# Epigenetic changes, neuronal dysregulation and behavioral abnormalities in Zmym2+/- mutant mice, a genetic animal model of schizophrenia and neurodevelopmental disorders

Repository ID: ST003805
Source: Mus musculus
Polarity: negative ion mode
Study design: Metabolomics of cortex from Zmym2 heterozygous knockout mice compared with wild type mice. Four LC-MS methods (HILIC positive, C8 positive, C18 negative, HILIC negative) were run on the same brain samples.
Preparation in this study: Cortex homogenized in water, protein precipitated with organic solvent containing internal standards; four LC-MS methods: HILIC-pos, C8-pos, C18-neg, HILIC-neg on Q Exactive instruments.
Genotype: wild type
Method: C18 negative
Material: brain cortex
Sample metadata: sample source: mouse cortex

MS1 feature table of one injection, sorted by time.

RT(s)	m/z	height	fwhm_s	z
1024	133.052	6.1e5	2	-
1024	130.041	5.2e5	1	-
1024	90.009	4.7e5	1	-
1024	157.052	4.4e5	1	-
1024	92.025	4.1e5	2	-
1024	172.063	3.6e5	2	-
1026	107.036	1.1e6	1	-
1026	135.895	2.2e6	2	1
1026	146.011	1.4e6	11	-
1026	150.991	1.2e6	7	-
1026	117.929	1.1e6	3	-
1026	110.007	9.4e5	12	-
1026	122.976	9.0e5	6	-
1026	138.970	8.9e5	6	-
1026	409.310	3.6e5	2	1
1027	145.052	6.2e5	2	-
1027	107.044	4.3e5	1	-
1027	133.052	3.8e5	2	-
1028	107.044	3.8e5	1	-
1029	107.036	9.5e5	1	-
1030	135.894	1.7e6	3	-
1030	137.892	5.9e5	7	1
1030	83.025	8.0e5	2	-
1030	133.052	8.0e5	1	-
1030	92.025	4.1e5	1	-
1030	131.036	2.9e6	1	-
1030	107.036	2.7e6	1	1
1030	145.052	1.5e6	1	-
1030	130.041	1.1e6	1	-
1030	157.052	8.7e5	1	-
1030	172.063	7.8e5	1	-
1030	120.057	5.9e5	1	-
1030	116.025	5.5e5	1	-
1030	90.009	5.2e5	2	-
1030	132.057	4.5e5	1	-
1030	213.089	4.4e5	1	-
1030	118.041	4.1e5	1	-
1030	147.067	4.0e5	1	-
1030	171.067	3.7e5	1	-
1030	91.030	3.6e5	1	-
1030	155.036	3.6e5	1	-
1030	186.078	3.5e5	1	-
1030	121.052	3.5e5	1	-
1030	117.929	8.4e5	6	-
1032	133.999	2.2e6	8	-
1032	135.895	2.0e6	5	-
1033	107.036	2.2e6	1	-
1033	131.036	2.0e6	1	-
1033	145.052	1.0e6	1	-
1033	90.009	7.4e5	1	-
1033	130.041	6.6e5	1	-
1033	172.063	4.4e5	1	-
1033	120.057	3.6e5	1	-
1033	83.025	7.5e5	1	-
1033	133.052	5.5e5	1	-
1035	146.011	1.3e6	8	-
1036	135.894	1.5e6	1	-
1036	149.986	3.8e5	2	-
1037	107.036	2.0e6	1	1
1037	130.041	9.8e5	1	-
1037	145.052	8.6e5	1	-
1037	90.009	8.0e5	1	-
1037	157.052	7.8e5	1	-
1037	172.062	6.1e5	1	-
1037	116.025	5.7e5	1	-
1037	120.056	5.3e5	1	-
1037	133.052	3.9e5	1	-
1037	213.089	3.7e5	1	-
1038	133.999	2.4e6	1	-
1038	135.894	1.4e6	2	1
1038	150.991	1.3e6	7	-
1039	135.895	1.5e6	2	1
1040	107.036	2.0e6	1	-
1040	130.041	6.1e5	1	-
1041	90.009	1.1e6	1	-
1041	83.025	6.6e5	2	-
1042	107.036	2.8e6	2	1
1042	131.036	2.2e6	2	1
1042	145.052	1.2e6	3	1
1042	107.044	9.8e5	3	-
1042	83.025	7.7e5	2	-
1042	130.041	6.6e5	3	1
1042	172.062	5.8e5	2	1
1042	133.052	5.4e5	3	1
1042	92.025	3.8e5	3	-
1042	116.025	3.7e5	3	-
1042	118.041	3.6e5	3	-
1042	91.030	3.3e5	4	-
1042	157.052	6.9e5	1	-
1042	120.057	5.0e5	3	-
1042	213.089	4.1e5	1	-
1043	146.011	1.1e6	4	-
1043	133.999	2.1e6	4	-
1043	135.894	1.3e6	8	-
1043	117.929	5.1e5	14	-
1045	133.999	1.4e6	1	-
1047	133.999	1.6e6	2	-
1047	131.036	9.0e5	1	-
1047	107.036	4.3e5	1	-
1049	130.041	5.1e5	2	-
1049	157.052	3.6e5	1	-
1049	146.011	1.1e6	4	-
1049	89.024	3.5e5	28	-
1050	133.999	1.8e6	7	-
1050	150.991	1.1e6	23	-
1050	135.895	1.2e6	4	1
1050	131.036	6.2e5	1	-
1051	107.036	1.4e6	1	-
1051	145.052	9.4e5	1	-
1051	90.009	8.8e5	1	-
1051	130.041	4.9e5	1	-
1051	116.025	4.2e5	1	-
1051	157.052	3.7e5	2	-
1051	133.052	3.6e5	1	-
1051	120.057	3.4e5	1	-
1051	118.041	3.4e5	1	-
1052	107.036	6.4e5	1	-
1052	131.036	4.8e5	1	-
1053	106.041	3.0e6	1	-
1053	135.894	8.8e5	3	-
1054	149.989	6.2e5	2	-
1054	131.036	3.1e6	1	-
1054	136.891	2.5e6	2	-
1054	90.009	1.9e6	1	-
1054	145.052	1.6e6	1	-
1054	83.025	1.1e6	1	1
1054	130.041	9.4e5	1	-
1054	116.025	8.9e5	1	-
1054	92.025	7.2e5	1	-
1054	133.052	6.8e5	1	-
1054	157.052	6.7e5	1	-
1054	172.062	6.4e5	1	-
1054	118.041	5.8e5	1	-
1054	117.020	5.5e5	1	-
1054	91.030	4.9e5	1	-
1054	158.047	3.4e5	1	-
1056	131.036	1.4e6	1	-
1056	145.052	6.5e5	1	-
1056	107.044	5.7e5	1	-
1056	130.041	5.1e5	1	-
1056	157.052	4.4e5	1	-
1056	172.063	3.9e5	1	-
1056	120.057	3.6e5	1	-
1057	136.891	2.9e6	4	-
1057	135.894	9.8e5	3	-
1058	135.894	8.7e5	2	-
1058	146.011	8.5e5	3	-
1060	131.036	1.1e6	1	-
1060	130.041	4.4e5	1	-
1061	90.009	2.2e6	1	-
1061	116.025	1.1e6	1	-
1061	145.052	1.1e6	1	-
1061	117.021	6.3e5	2	-
1061	92.025	6.1e5	1	-
1061	118.005	4.9e5	1	-
1061	91.030	4.6e5	1	-
1061	89.014	4.6e5	1	-
1061	118.041	4.3e5	1	-
1061	155.036	3.9e5	2	-
1061	93.009	3.7e5	1	-
1061	143.036	3.3e5	2	-
1061	107.036	2.1e6	1	1
1061	133.999	1.9e6	8	-
1061	130.041	7.3e5	1	-
1061	110.007	7.1e5	17	-
1061	157.052	5.7e5	1	-
1061	172.063	5.5e5	1	-
1061	133.052	4.8e5	1	-
1061	120.057	4.1e5	1	-
1062	625.514	1.3e6	7	1
1062	622.540	5.4e5	6	1
1062	136.891	2.7e6	3	-
1062	158.939	1.4e6	32	-
1062	146.011	1.0e6	7	-
1062	135.894	9.2e5	9	-
1063	131.036	1.8e6	1	-
1063	90.009	8.8e5	1	-
1063	116.025	4.6e5	2	-
1063	145.052	9.0e5	1	-
1063	157.052	3.9e5	1	-
1063	107.036	1.5e6	1	-
1064	136.891	2.3e6	1	-
1064	311.295	2.1e6	3	1
1065	131.036	4.6e5	1	-
1065	136.891	2.1e6	3	-
1066	131.036	1.3e6	1	-
1066	130.041	4.0e5	1	-
1066	157.052	3.4e5	1	-
1067	146.011	7.4e5	1	-
1068	136.891	2.3e6	2	-
1068	337.311	2.0e6	4	1
1069	131.036	1.8e6	1	-
1069	107.036	1.8e6	1	-
1070	107.036	2.7e6	1	-
1070	131.036	2.6e6	1	1
1070	145.052	1.7e6	1	1
1070	90.009	1.3e6	1	-
1070	107.044	1.3e6	2	-
1070	130.041	8.7e5	2	-
1070	83.025	8.0e5	2	-
